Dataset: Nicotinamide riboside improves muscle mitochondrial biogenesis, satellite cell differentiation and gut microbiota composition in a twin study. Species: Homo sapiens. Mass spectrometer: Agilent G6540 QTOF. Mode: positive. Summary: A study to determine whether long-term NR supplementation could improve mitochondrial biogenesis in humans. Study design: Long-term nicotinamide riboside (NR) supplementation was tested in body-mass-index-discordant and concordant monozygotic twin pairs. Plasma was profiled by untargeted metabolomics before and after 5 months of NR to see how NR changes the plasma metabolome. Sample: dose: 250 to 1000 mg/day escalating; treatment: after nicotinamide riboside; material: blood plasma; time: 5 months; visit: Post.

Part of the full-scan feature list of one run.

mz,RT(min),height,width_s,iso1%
211.087,9.34,4.3e2,8,-
266.223,9.34,3.7e2,10,-
137.071,9.35,4.4e2,7,-
308.293,9.35,4.4e2,4,-
429.404,9.35,3.9e2,5,-
103.050,9.37,4.7e2,43,-
210.160,9.38,4.1e2,3,-
565.565,9.39,4.0e2,17,-
211.002,9.39,3.8e2,5,-
242.219,9.39,3.7e2,7,-
162.127,9.41,4.6e2,11,-
428.338,9.41,4.4e2,27,-
380.336,9.41,4.4e2,12,-
483.411,9.42,4.0e2,12,-
614.485,9.43,6.1e2,18,-
408.371,9.43,4.1e2,6,-
272.234,9.43,3.9e2,5,-
193.930,9.43,3.7e2,5,-
123.055,9.44,5.9e2,10,-
358.367,9.45,3.9e2,12,-
413.267,9.45,3.9e2,10,-
422.326,9.46,4.2e2,4,-
382.381,9.47,8.5e2,5,-
336.325,9.47,7.2e2,8,-
239.149,9.47,4.9e2,10,-
124.039,9.47,4.4e2,12,-
157.170,9.47,4.0e2,4,-
227.175,9.48,6.3e2,10,-
273.253,9.49,3.9e2,7,-
452.394,9.51,5.6e2,20,-
111.055,9.52,6.4e2,13,-
675.678,9.53,4.3e2,9,-
235.000,9.54,7.5e2,23,-
123.084,9.54,5.9e2,25,-
512.413,9.54,5.8e2,13,-
243.287,9.54,5.0e2,26,-
424.363,9.55,7.8e2,13,-
251.183,9.55,3.8e2,6,-
394.352,9.57,8.2e2,14,-
112.039,9.58,5.3e2,23,-
193.929,9.60,6.3e2,12,-
279.159,9.61,8.6e2,12,-
239.083,9.61,4.6e2,5,-
193.973,9.62,4.0e2,8,-
172.956,9.65,5.8e2,5,-
413.264,9.66,4.9e2,12,-
540.446,9.66,4.4e2,5,-
136.931,9.67,4.3e2,10,-
239.148,9.67,4.3e2,5,-
336.323,9.69,6.8e2,34,-
312.363,9.69,6.5e2,20,-
157.133,9.69,4.9e2,6,-
166.124,9.70,5.2e2,2,-
294.208,9.70,3.9e2,9,-
600.466,9.70,3.7e2,3,-
195.186,9.71,6.2e2,15,-
177.960,9.71,3.8e2,5,-
340.349,9.72,4.2e2,4,-
380.337,9.73,4.6e2,9,-
124.039,9.73,4.4e2,10,-
137.071,9.75,6.6e2,13,-
172.956,9.76,4.5e2,9,-
239.083,9.76,4.3e2,4,-
181.169,9.76,3.9e2,9,-
199.130,9.77,8.5e2,19,-
438.379,9.79,1.2e3,23,-
227.174,9.81,5.8e2,7,-
276.196,9.82,8.8e2,17,-
251.185,9.82,5.8e2,9,-
325.203,9.83,5.4e2,9,-
218.983,9.83,4.4e2,22,-
322.287,9.84,5.8e2,12,-
675.675,9.85,4.7e2,20,-
203.065,9.86,5.4e2,12,-
237.233,9.88,6.8e2,4,-
226.159,9.88,4.8e2,11,-
366.372,9.88,4.1e2,4,-
226.179,9.88,3.6e2,6,-
452.394,9.89,5.7e2,15,-
570.455,9.89,5.7e2,12,-
211.090,9.89,4.0e2,6,-
281.197,9.89,3.7e2,4,-
239.148,9.90,6.2e2,4,-
350.325,9.90,5.4e2,17,-
177.959,9.90,4.6e2,5,-
212.147,9.91,9.1e2,4,-
146.081,9.91,5.5e2,18,-
124.038,9.91,5.5e2,5,-
139.050,9.91,5.0e2,13,-
239.083,9.91,4.7e2,4,-
384.402,9.92,7.6e2,10,-
614.483,9.92,5.0e2,26,-
380.338,9.92,4.2e2,16,-
340.350,9.93,5.3e2,5,-
211.002,9.93,3.7e2,4,-
145.076,9.94,5.4e2,26,-
272.235,9.95,4.2e2,7,-
428.340,9.96,5.7e2,2,-
256.175,9.96,5.1e2,9,-
243.286,9.96,3.7e2,7,-
312.362,9.97,6.7e2,44,-
209.139,9.97,5.2e2,7,-
214.183,9.97,4.4e2,10,-
229.200,9.98,4.8e2,8,-
199.142,9.99,4.9e2,6,-
565.565,9.99,3.7e2,20,-
141.959,10.00,1.3e3,2,-
123.083,10.00,7.1e2,8,-
112.039,10.00,6.8e2,3,-
322.285,10.01,4.8e2,9,-
358.367,10.01,3.8e2,4,-
165.111,10.02,8.8e2,4,-
182.985,10.03,1.3e3,31,-
227.174,10.03,6.5e2,4,-
155.082,10.03,3.9e2,4,-
364.341,10.04,5.3e2,10,-
413.266,10.04,3.8e2,4,-
225.133,10.05,8.0e2,16,-
325.204,10.05,4.6e2,6,-
496.420,10.05,4.5e2,32,-
428.334,10.05,4.0e2,4,-
226.159,10.06,5.5e2,8,-
111.055,10.08,7.5e2,13,-
137.071,10.10,6.5e2,4,-
428.338,10.10,6.1e2,11,-
229.198,10.11,5.3e2,10,-
468.388,10.11,4.9e2,18,-
408.370,10.11,4.8e2,7,-
239.080,10.12,4.2e2,4,-
244.191,10.14,6.6e2,32,-
103.050,10.14,5.9e2,18,-
123.087,10.15,4.9e2,5,-
136.049,10.15,4.6e2,4,-
540.447,10.15,3.8e2,30,-
203.066,10.15,3.8e2,4,-
392.288,10.16,2.2e3,122,-
340.350,10.16,4.6e2,8,-
570.458,10.17,5.1e2,21,-
147.055,10.18,3.6e2,18,-
223.154,10.20,7.4e2,12,-
281.195,10.21,6.3e2,5,-
145.985,10.21,4.7e2,5,-
413.265,10.22,4.1e2,12,-
145.076,10.24,5.8e2,16,-
316.322,10.24,4.5e2,6,-
369.384,10.24,4.0e2,35,-
152.118,10.25,1.1e3,35,-
208.135,10.25,9.5e2,10,-
279.159,10.25,4.8e2,10,-
114.066,10.25,4.6e2,15,-
196.125,10.25,3.9e2,12,-
123.084,10.26,7.3e2,5,-
924.016,10.26,4.5e2,22,-
223.156,10.27,6.6e2,4,-
556.441,10.27,3.9e2,13,-
239.147,10.28,5.6e2,8,-
196.127,10.29,5.8e2,6,-
196.152,10.29,5.5e2,8,-
139.048,10.29,5.1e2,10,-
149.023,10.30,9.1e2,18,-
110.060,10.30,4.1e2,11,-
289.292,10.30,3.7e2,7,-
310.310,10.32,5.5e2,16,-
141.066,10.33,4.4e2,6,-
211.086,10.34,3.9e2,4,-
203.063,10.35,5.1e2,10,-
424.364,10.35,3.8e2,24,-
227.176,10.36,6.7e2,20,-
199.136,10.36,5.7e2,6,-
226.158,10.36,4.3e2,7,-
123.088,10.36,3.9e2,7,-
350.325,10.37,5.6e2,21,-
90.935,10.37,5.1e2,50,-
226.180,10.37,4.4e2,11,-
243.287,10.38,4.3e2,13,-
179.127,10.39,6.2e2,9,-
429.404,10.39,4.2e2,4,-
272.231,10.39,3.7e2,6,-
166.121,10.40,5.6e2,2,-
340.350,10.40,3.9e2,11,-
222.113,10.41,1.2e3,24,-
435.322,10.41,1.1e3,13,-
239.149,10.41,8.4e2,23,-
142.097,10.42,7.6e2,10,-
422.328,10.43,5.4e2,31,-
468.391,10.43,5.1e2,9,-
240.181,10.43,4.4e2,6,-
266.222,10.43,3.8e2,13,-
193.143,10.44,1.2e3,16,-
123.085,10.44,7.3e2,12,-
195.185,10.44,6.9e2,12,-
161.070,10.44,4.7e2,7,-
284.210,10.44,4.4e2,4,-
139.046,10.45,6.3e2,8,-
316.322,10.45,3.9e2,6,-
179.130,10.45,3.7e2,5,-
199.131,10.46,8.2e2,11,-
251.188,10.46,6.6e2,5,-
226.158,10.47,5.4e2,8,-
159.124,10.47,4.3e2,12,-
223.154,10.48,9.6e2,21,-
145.986,10.48,3.6e2,11,-
203.064,10.50,7.3e2,4,-
129.102,10.50,7.1e2,9,-
393.290,10.50,5.1e2,5,-
124.039,10.50,4.9e2,30,-
168.123,10.51,1.7e3,39,-
570.457,10.51,4.7e2,16,-
312.239,10.51,4.5e2,5,-
152.099,10.51,4.3e2,10,-
496.421,10.51,4.0e2,13,-
143.118,10.52,6.3e2,9,-
169.097,10.52,4.7e2,5,-
214.253,10.52,4.0e2,9,-
197.128,10.52,3.8e2,13,-
237.170,10.54,1.3e3,27,-
150.112,10.55,8.4e2,21,-
316.321,10.55,5.6e2,4,-
196.126,10.56,1.0e3,18,-
239.149,10.56,1.0e3,16,-
240.180,10.56,4.0e2,9,-
358.368,10.57,4.1e2,8,-
147.054,10.57,4.0e2,7,-
256.173,10.58,6.3e2,8,-
251.185,10.59,1.0e3,23,-
309.227,10.59,9.0e2,12,-
208.134,10.59,8.5e2,12,-
179.127,10.59,6.3e2,20,-
112.039,10.60,6.6e2,9,-
419.315,10.61,4.7e2,49,-
393.291,10.61,4.5e2,7,-
382.380,10.62,1.1e3,40,-
256.176,10.62,8.2e2,11,-
196.153,10.62,6.4e2,9,-
429.404,10.62,4.3e2,11,-
146.079,10.62,4.0e2,9,-
133.075,10.62,3.9e2,6,-
145.074,10.62,3.8e2,7,-
383.399,10.63,2.1e3,76,28
150.115,10.63,5.6e2,6,-
223.155,10.64,1.1e3,9,-
279.160,10.64,7.5e2,7,-
89.060,10.64,5.6e2,40,-
298.223,10.64,4.6e2,10,-
109.076,10.65,1.3e3,37,-
209.138,10.65,9.8e2,16,-
157.133,10.66,4.9e2,6,-
214.253,10.66,4.6e2,5,-
218.982,10.66,4.3e2,3,-
235.000,10.67,5.4e2,23,-
325.200,10.67,5.1e2,8,-
295.212,10.68,1.1e3,29,-
273.255,10.68,5.4e2,9,-
708.511,10.69,2.0e3,5,50
193.142,10.69,1.1e3,12,-
707.492,10.69,6.1e2,7,-
563.468,10.69,4.4e2,4,-
148.112,10.69,4.1e2,4,-
182.139,10.69,3.9e2,5,-
111.055,10.70,5.1e2,13,-
714.588,10.70,5.0e2,4,-
694.496,10.70,4.9e2,3,-
780.635,10.71,6.7e2,7,56
145.076,10.71,6.3e2,19,-
103.050,10.71,4.9e2,20,-
395.355,10.72,6.0e2,7,-
606.390,10.72,3.8e2,5,-
522.601,10.73,5.0e2,4,-
728.613,10.73,4.4e2,2,-
742.621,10.73,4.2e2,5,-
698.589,10.73,4.0e2,6,-
593.600,10.75,5.8e2,6,-
203.062,10.75,5.6e2,12,-
770.648,10.75,4.1e2,4,-
182.986,10.76,9.2e2,4,-
784.666,10.76,4.6e2,4,-
172.956,10.77,8.0e2,4,-
615.488,10.77,4.2e2,4,-
550.627,10.79,4.9e2,7,-
139.045,10.79,4.2e2,4,-
257.223,10.80,4.2e2,4,-
812.703,10.81,4.4e2,5,-
145.076,10.82,7.1e2,5,-
385.346,10.82,4.9e2,5,-
148.112,10.83,4.8e2,5,-
391.345,10.83,3.8e2,4,-
378.323,10.84,4.6e2,9,-
768.703,10.84,4.3e2,10,-
700.626,10.85,8.3e2,8,44
683.601,10.85,6.6e2,8,67
409.372,10.85,5.2e2,9,-
347.317,10.85,5.0e2,4,-
821.738,10.85,4.5e2,7,-
213.146,10.85,4.3e2,4,-
226.180,10.87,1.0e3,8,-
251.186,10.87,6.1e2,6,-
822.753,10.87,5.7e2,8,-
782.722,10.87,4.3e2,6,-
288.289,10.87,3.6e2,7,-
808.737,10.88,7.5e2,10,-
796.737,10.88,6.2e2,7,-
820.737,10.88,5.7e2,6,-
876.799,10.88,5.1e2,9,-
794.718,10.88,4.8e2,10,-
850.778,10.88,4.8e2,9,-
848.768,10.89,5.3e2,9,57
874.784,10.89,5.2e2,5,60
337.328,10.89,4.6e2,5,-
834.754,10.91,4.7e2,7,63
124.039,10.92,5.7e2,23,-
810.751,10.92,4.8e2,6,-
152.099,10.92,4.5e2,8,-
257.221,10.93,6.2e2,6,-
902.816,10.93,5.6e2,9,72
139.050,10.93,4.8e2,10,-
229.197,10.94,6.6e2,6,-
226.123,10.96,4.6e2,12,-
200.165,10.97,4.6e2,7,-
311.186,10.97,4.5e2,24,-
315.110,10.97,4.0e2,4,-
606.389,10.98,7.4e2,14,-
107.069,10.98,6.2e2,12,-
319.284,10.98,4.0e2,12,-
295.218,10.98,3.8e2,3,-
262.253,10.99,4.6e2,11,-
601.474,11.00,5.9e2,5,-
496.381,11.00,5.4e2,5,-
223.989,11.00,5.0e2,17,-
251.184,11.01,7.6e2,4,-
675.675,11.02,9.5e2,59,68
135.056,11.02,4.7e2,5,-
251.154,11.03,6.6e2,14,-
542.433,11.03,4.0e2,6,-
440.359,11.03,3.9e2,4,-
279.159,11.04,5.9e2,29,-
223.217,11.05,4.0e2,11,-
364.308,11.06,5.3e2,12,-
240.194,11.06,5.3e2,10,-
408.332,11.06,5.1e2,8,-
133.076,11.06,4.1e2,7,-
294.243,11.06,3.9e2,5,-
454.375,11.07,5.7e2,7,-
213.147,11.08,8.8e2,6,-
354.337,11.08,8.1e2,21,-
703.538,11.08,3.6e2,4,-
347.314,11.09,7.7e2,12,-
251.185,11.09,7.0e2,21,-
111.055,11.09,5.4e2,14,-
326.305,11.09,4.0e2,3,-
437.372,11.09,3.9e2,5,-
572.465,11.09,3.9e2,10,-
243.207,11.10,6.2e2,13,-
193.158,11.10,3.6e2,10,-
149.023,11.11,4.4e2,28,-
288.254,11.11,4.3e2,6,-
410.351,11.11,4.3e2,7,-
620.373,11.11,3.7e2,14,-
239.082,11.12,1.1e3,9,-
422.348,11.12,6.8e2,26,-
313.329,11.12,6.1e2,19,-
255.207,11.12,4.4e2,17,-
283.176,11.12,4.4e2,8,-
297.243,11.13,7.2e2,18,-
147.055,11.13,5.0e2,10,-
267.235,11.13,4.7e2,5,-
172.131,11.13,3.9e2,10,-
277.199,11.14,8.1e2,37,-
322.288,11.14,5.5e2,4,-
256.227,11.14,4.9e2,12,-
514.419,11.14,4.7e2,7,-
245.192,11.14,4.5e2,4,-
466.368,11.14,4.5e2,4,-
183.101,11.14,4.5e2,12,-
318.316,11.14,3.8e2,11,-
256.174,11.15,7.2e2,32,-
123.055,11.15,5.9e2,3,-
454.370,11.15,5.8e2,10,-
289.292,11.15,3.9e2,10,-
172.170,11.16,6.1e2,20,-
347.317,11.16,5.4e2,12,-
171.100,11.16,4.8e2,5,-
216.159,11.16,4.1e2,4,-
252.124,11.16,3.8e2,10,-
334.309,11.17,5.8e2,15,-
318.024,11.17,4.7e2,5,-
312.167,11.17,4.0e2,4,-
169.085,11.18,7.4e2,15,-
208.170,11.18,4.9e2,19,-
508.545,11.18,3.7e2,12,-
243.209,11.19,5.8e2,4,-
367.376,11.19,5.5e2,9,-
344.231,11.19,4.5e2,4,-
245.195,11.20,7.5e2,10,-
440.384,11.20,4.9e2,5,-
176.144,11.20,4.8e2,10,-
213.142,11.20,4.4e2,10,-
199.130,11.21,8.0e2,13,-
206.142,11.21,5.0e2,7,-
143.116,11.21,4.4e2,7,-
251.158,11.21,4.2e2,6,-
